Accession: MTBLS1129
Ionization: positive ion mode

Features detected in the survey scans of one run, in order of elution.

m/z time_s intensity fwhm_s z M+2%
171.992 646 1.3e4 20 - -
236.939 646 9.6e3 33 - -
239.969 647 6.5e3 2 - -
302.926 647 6.2e3 20 - -
279.092 648 6.3e3 48 1 -
218.977 649 1.0e4 3 - -
261.898 650 4.6e3 2 - -
218.974 651 1.0e4 30 - -
318.899 654 7.3e3 25 - -
154.991 654 6.8e4 38 1 -
111.970 655 1.0e4 26 - -
334.870 656 5.3e3 20 - -
219.899 659 5.5e3 9 - -
287.888 660 1.8e4 25 - -
298.046 660 6.8e4 1 - -
241.982 660 2.9e4 2 - -
88.952 660 1.7e4 2 - -
194.154 660 1.1e4 43 - -
77.039 660 9.9e3 2 - -
350.836 660 8.9e3 2 - -
280.100 660 8.1e3 1 - -
88.022 660 7.2e3 1 - -
182.985 660 4.4e4 28 - -
234.949 660 6.0e3 6 - -
323.878 660 5.2e3 32 - -
307.904 660 4.8e3 50 - -
219.896 661 5.1e3 11 - -
200.995 662 1.0e4 38 - -
195.960 662 4.7e3 47 - -
145.956 662 4.4e3 39 - -
236.073 667 1.9e4 2 1 -
142.965 668 9.9e3 3 - -
234.949 669 4.4e3 2 - -
236.070 670 2.0e4 3 - -
142.970 672 1.1e4 2 - -
276.899 672 5.3e3 2 - -
259.895 672 4.6e3 14 - -
142.974 673 9.2e3 4 - -
236.939 675 6.9e3 4 - -
218.977 677 4.9e3 3 - -
236.070 680 2.6e4 8 - -
236.939 680 6.4e3 9 - -
218.974 681 5.3e3 4 - -
236.942 683 6.1e3 5 - -
273.951 686 1.1e4 13 - -
185.117 687 4.9e3 3 - -
165.047 687 4.4e3 26 - -
279.092 688 4.4e3 3 1 -
279.097 690 4.9e4 2 - -
88.953 690 2.0e4 1 - -
478.832 690 1.6e4 3 - -
77.039 690 1.3e4 1 - -
88.022 690 8.4e3 1 - -
231.908 690 7.5e3 19 - -
100.111 690 6.4e3 2 - -
279.092 694 4.6e3 12 - -
236.939 696 5.9e3 12 - -
273.951 699 1.1e4 8 - -
173.003 700 5.1e3 6 - -
271.916 701 7.9e3 16 - -
298.039 703 6.6e3 3 - -
273.955 707 1.1e4 6 - -
236.942 708 4.8e3 3 - -
236.073 713 3.4e4 4 - -
273.955 715 1.1e4 5 - -
257.975 715 4.7e3 8 - -
273.951 718 1.1e4 2 - -
